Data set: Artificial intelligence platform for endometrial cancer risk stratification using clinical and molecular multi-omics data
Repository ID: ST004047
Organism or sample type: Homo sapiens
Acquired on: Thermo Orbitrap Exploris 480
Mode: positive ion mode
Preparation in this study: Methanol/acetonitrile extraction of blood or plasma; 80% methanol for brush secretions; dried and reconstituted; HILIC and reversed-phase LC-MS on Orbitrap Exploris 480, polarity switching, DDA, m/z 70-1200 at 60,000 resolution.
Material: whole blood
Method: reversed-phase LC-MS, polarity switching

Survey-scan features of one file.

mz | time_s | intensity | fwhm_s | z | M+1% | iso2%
76.076 | 432 | 3.8e6 | 62 | - | - | -
493.361 | 432 | 3.1e6 | 4 | 1 | 26 | -
277.216 | 432 | 2.5e6 | 4 | 1 | 23 | -
529.432 | 432 | 1.8e6 | 4 | 1 | 29 | -
1101.935 | 432 | 1.4e6 | 6 | - | - | -
210.185 | 432 | 9.6e5 | 4 | - | - | -
266.173 | 432 | 9.6e5 | 3 | - | - | -
367.126 | 432 | 4.4e5 | 4 | - | - | -
357.201 | 432 | 4.2e5 | 3 | - | - | -
312.160 | 433 | 1.8e6 | 4 | 1 | 20 | -
547.160 | 433 | 1.3e6 | 4 | 1 | 40 | -
635.376 | 433 | 7.8e5 | 6 | - | - | -
383.331 | 433 | 6.5e5 | 7 | - | - | -
369.283 | 433 | 4.2e5 | 5 | - | - | -
240.232 | 434 | 5.0e6 | 4 | 1 | 17 | -
343.295 | 434 | 3.9e6 | 4 | 1 | 22 | -
365.277 | 434 | 2.2e6 | 4 | 1 | 22 | -
454.293 | 434 | 2.0e6 | 6 | 1 | 32 | -
979.942 | 434 | 9.7e5 | 9 | - | - | -
574.242 | 434 | 6.4e5 | 4 | - | - | -
261.131 | 434 | 5.8e5 | 50 | - | - | -
278.209 | 434 | 5.5e5 | 3 | - | - | -
256.227 | 434 | 5.4e5 | 3 | - | - | -
1086.428 | 434 | 4.8e5 | 7 | - | - | -
305.157 | 434 | 4.3e5 | 6 | - | - | -
394.295 | 434 | 3.3e6 | 8 | 1 | 30 | -
388.306 | 434 | 2.5e6 | 5 | 1 | 24 | -
272.295 | 434 | 1.3e6 | 5 | - | - | -
272.259 | 434 | 6.7e5 | 3 | - | - | -
413.136 | 434 | 4.5e5 | 3 | - | - | -
332.331 | 435 | 1.2e6 | 6 | - | - | -
302.269 | 435 | 7.7e5 | 7 | - | - | -
132.145 | 435 | 4.1e5 | 9 | - | - | -
453.188 | 435 | 4.1e5 | 3 | - | - | -
76.039 | 436 | 1.8e6 | 78 | - | - | -
510.319 | 436 | 6.1e5 | 3 | - | - | -
114.091 | 436 | 4.6e5 | 86 | - | - | -
450.321 | 436 | 3.8e6 | 5 | 1 | 29 | -
817.304 | 436 | 1.4e6 | 4 | - | - | -
159.117 | 436 | 1.2e6 | 5 | - | - | -
1083.061 | 436 | 9.8e5 | 5 | - | - | -
664.240 | 436 | 7.8e5 | 5 | - | - | -
560.334 | 436 | 7.2e5 | 6 | - | - | -
839.287 | 436 | 7.2e5 | 5 | - | - | -
315.232 | 436 | 6.6e5 | 3 | - | - | -
177.127 | 436 | 6.6e5 | 5 | - | - | -
542.324 | 436 | 6.2e5 | 4 | - | - | -
1086.552 | 436 | 5.4e5 | 6 | - | - | -
163.112 | 436 | 4.2e5 | 3 | - | - | -
488.277 | 437 | 2.8e6 | 4 | 1 | 28 | -
899.635 | 437 | 2.7e6 | 3 | 1 | 75 | -
321.257 | 437 | 2.6e6 | 5 | 1 | 32 | -
201.164 | 437 | 2.1e6 | 4 | - | - | -
921.616 | 437 | 1.8e6 | 3 | 1 | 60 | -
943.598 | 437 | 1.6e6 | 3 | 1 | 49 | -
965.582 | 437 | 1.6e6 | 3 | 1 | 54 | -
579.263 | 437 | 1.4e6 | 5 | 1 | 46 | -
1086.304 | 437 | 1.1e6 | 7 | - | - | -
301.141 | 437 | 9.4e5 | 3 | - | - | -
510.259 | 437 | 9.0e5 | 5 | - | - | -
447.310 | 437 | 7.7e5 | 4 | - | - | -
189.164 | 437 | 7.5e5 | 8 | - | - | -
1083.312 | 437 | 7.2e5 | 4 | - | - | -
304.191 | 437 | 6.6e5 | 5 | - | - | -
513.268 | 437 | 6.3e5 | 13 | - | - | -
1050.555 | 437 | 6.3e5 | 3 | - | - | -
452.384 | 437 | 6.1e5 | 3 | - | - | -
306.206 | 437 | 5.9e5 | 4 | - | - | -
161.132 | 437 | 5.0e5 | 4 | - | - | -
252.160 | 437 | 4.9e5 | 3 | - | - | -
105.070 | 437 | 4.9e5 | 5 | - | - | -
91.054 | 437 | 4.7e5 | 15 | - | - | -
861.269 | 437 | 4.3e5 | 3 | - | - | -
357.279 | 438 | 8.9e5 | 5 | - | - | -
175.148 | 438 | 7.9e5 | 4 | - | - | -
591.314 | 438 | 7.8e5 | 4 | - | - | -
215.180 | 438 | 7.8e5 | 4 | - | - | -
311.222 | 438 | 6.0e5 | 3 | - | - | -
795.324 | 438 | 5.6e5 | 8 | - | - | -
438.321 | 438 | 5.2e5 | 5 | - | - | -
76.076 | 438 | 4.5e6 | 5 | - | - | -
90.091 | 438 | 3.6e6 | 67 | - | - | -
1083.186 | 438 | 9.8e5 | 5 | - | - | -
392.254 | 438 | 8.9e5 | 3 | - | - | -
399.177 | 438 | 6.1e5 | 3 | - | - | -
392.278 | 438 | 5.8e5 | 5 | - | - | -
72.081 | 439 | 4.5e6 | 73 | - | - | -
84.081 | 439 | 2.6e6 | 24 | - | - | -
512.335 | 439 | 1.5e6 | 4 | 1 | 51 | -
285.204 | 439 | 1.0e6 | 4 | - | - | -
1082.935 | 439 | 7.9e5 | 17 | - | - | -
263.222 | 439 | 7.3e5 | 3 | - | - | -
534.317 | 439 | 6.2e5 | 5 | - | - | -
1067.304 | 439 | 4.6e5 | 7 | - | - | -
552.410 | 439 | 4.3e5 | 5 | - | - | -
84.044 | 439 | 4.3e5 | 17 | - | - | -
251.128 | 440 | 5.5e6 | 4 | 1 | 17 | -
313.102 | 440 | 5.0e6 | 4 | 1 | 17 | -
291.120 | 440 | 2.5e6 | 3 | - | - | -
311.185 | 440 | 1.7e6 | 3 | - | - | -
508.383 | 440 | 4.6e5 | 4 | - | - | -
236.242 | 440 | 4.6e5 | 46 | - | - | -
282.279 | 440 | 2.4e6 | 4 | 1 | 21 | -
335.084 | 440 | 2.0e6 | 4 | - | - | -
300.290 | 440 | 8.1e5 | 4 | - | - | -
484.363 | 440 | 7.0e5 | 3 | - | - | -
359.183 | 440 | 6.9e5 | 3 | - | - | -
603.216 | 440 | 6.2e5 | 3 | - | - | -
268.999 | 440 | 5.9e5 | 31 | - | - | -
1066.929 | 440 | 5.8e5 | 5 | - | - | -
161.096 | 440 | 5.7e5 | 3 | - | - | -
464.358 | 440 | 5.4e5 | 7 | - | - | -
221.117 | 441 | 3.0e6 | 3 | - | - | -
354.227 | 441 | 1.8e6 | 3 | - | - | -
175.112 | 441 | 1.3e6 | 5 | - | - | -
277.180 | 441 | 1.2e6 | 4 | - | - | -
293.211 | 441 | 1.2e6 | 7 | - | - | -
420.062 | 441 | 1.0e6 | 5 | - | - | -
85.028 | 441 | 9.3e5 | 3 | - | - | -
203.107 | 441 | 7.9e5 | 3 | - | - | -
333.204 | 441 | 6.9e5 | 7 | - | - | -
398.080 | 441 | 6.7e5 | 5 | - | - | -
313.141 | 441 | 6.3e5 | 3 | - | - | -
469.313 | 441 | 5.1e5 | 5 | - | - | -
455.296 | 441 | 5.0e5 | 5 | - | - | -
295.190 | 441 | 4.7e5 | 3 | - | - | -
171.117 | 441 | 4.5e5 | 9 | - | - | -
574.241 | 441 | 4.4e5 | 4 | - | - | -
427.284 | 441 | 4.3e5 | 5 | - | - | -
644.400 | 441 | 4.3e5 | 5 | - | - | -
241.178 | 442 | 1.9e6 | 3 | - | - | -
132.144 | 442 | 4.1e5 | 7 | - | - | -
455.315 | 443 | 2.6e6 | 4 | 1 | 30 | -
437.374 | 444 | 7.2e5 | 3 | - | - | -
362.326 | 444 | 7.0e5 | 3 | - | - | -
330.336 | 444 | 4.7e6 | 4 | 1 | 20 | -
271.242 | 444 | 3.5e6 | 4 | 1 | 19 | -
505.277 | 444 | 3.4e6 | 5 | 1 | 31 | -
302.269 | 444 | 1.8e6 | 3 | - | - | -
527.259 | 444 | 1.2e6 | 5 | 1 | 31 | -
415.321 | 444 | 1.1e6 | 9 | - | - | -
635.376 | 444 | 8.3e5 | 5 | - | - | -
284.331 | 444 | 8.0e5 | 8 | - | - | -
383.330 | 444 | 6.6e5 | 3 | - | - | -
183.117 | 444 | 4.5e5 | 3 | - | - | -
445.199 | 444 | 4.1e5 | 9 | - | - | -
1067.054 | 445 | 5.0e5 | 13 | - | - | -
381.261 | 445 | 4.4e5 | 7 | - | - | -
562.348 | 446 | 2.5e6 | 5 | 1 | 26 | -
329.316 | 446 | 5.6e5 | 3 | - | - | -
1066.804 | 446 | 4.1e5 | 9 | - | - | -
579.263 | 447 | 7.1e5 | 5 | - | - | -
544.268 | 448 | 5.5e6 | 4 | 1 | 30 | 5
432.311 | 448 | 5.3e6 | 5 | 1 | 29 | -
450.321 | 448 | 3.2e6 | 4 | 1 | 32 | -
494.285 | 448 | 3.1e6 | 5 | - | - | -
339.268 | 448 | 2.1e6 | 5 | 1 | 31 | -
504.275 | 448 | 1.9e6 | 5 | - | - | -
482.293 | 448 | 1.4e6 | 4 | 1 | 33 | -
295.227 | 448 | 1.2e6 | 8 | 1 | 27 | -
321.258 | 448 | 7.2e5 | 4 | - | - | -
538.259 | 448 | 4.5e5 | 3 | - | - | -
76.076 | 448 | 4.1e6 | 11 | - | - | -
486.265 | 448 | 1.4e6 | 4 | 1 | 33 | -
629.245 | 448 | 7.1e5 | 4 | - | - | -
500.303 | 448 | 6.9e5 | 4 | - | - | -
517.330 | 448 | 6.6e5 | 4 | - | - | -
488.276 | 448 | 4.6e5 | 5 | - | - | -
560.242 | 448 | 4.5e5 | 3 | - | - | -
337.235 | 449 | 2.1e6 | 4 | - | - | -
330.246 | 449 | 1.6e6 | 3 | - | - | -
279.232 | 449 | 1.3e6 | 4 | - | - | -
415.152 | 449 | 8.0e5 | 5 | - | - | -
297.242 | 449 | 6.1e5 | 5 | - | - | -
234.162 | 449 | 5.5e5 | 3 | - | - | -
90.091 | 450 | 3.7e6 | 5 | 1 | 7 | -
288.254 | 450 | 1.3e6 | 4 | - | - | -
286.311 | 450 | 1.0e6 | 4 | - | - | -
270.279 | 450 | 8.6e5 | 4 | - | - | -
313.220 | 450 | 6.6e5 | 3 | - | - | -
303.232 | 450 | 5.9e5 | 7 | - | - | -
469.332 | 450 | 5.4e5 | 3 | - | - | -
311.222 | 450 | 4.8e5 | 4 | - | - | -
509.235 | 450 | 4.6e5 | 4 | - | - | -
335.219 | 451 | 9.9e5 | 11 | - | - | -
534.319 | 451 | 7.8e5 | 5 | - | - | -
215.102 | 452 | 1.4e6 | 4 | - | - | -
356.352 | 452 | 8.6e5 | 5 | - | - | -
98.984 | 452 | 7.2e5 | 3 | - | - | -
345.143 | 452 | 4.6e5 | 5 | - | - | -
258.279 | 452 | 4.5e5 | 7 | - | - | -
76.076 | 453 | 4.3e6 | 3 | - | - | -
307.227 | 453 | 3.2e6 | 4 | 1 | 24 | -
347.219 | 453 | 1.8e6 | 3 | 1 | 22 | -
289.216 | 453 | 1.1e6 | 4 | - | - | -
325.237 | 453 | 9.0e5 | 3 | - | - | -
242.284 | 454 | 6.6e5 | 4 | - | - | -
370.204 | 454 | 5.8e5 | 4 | - | - | -
420.311 | 454 | 4.4e5 | 4 | - | - | -
426.343 | 454 | 4.3e5 | 3 | - | - | -
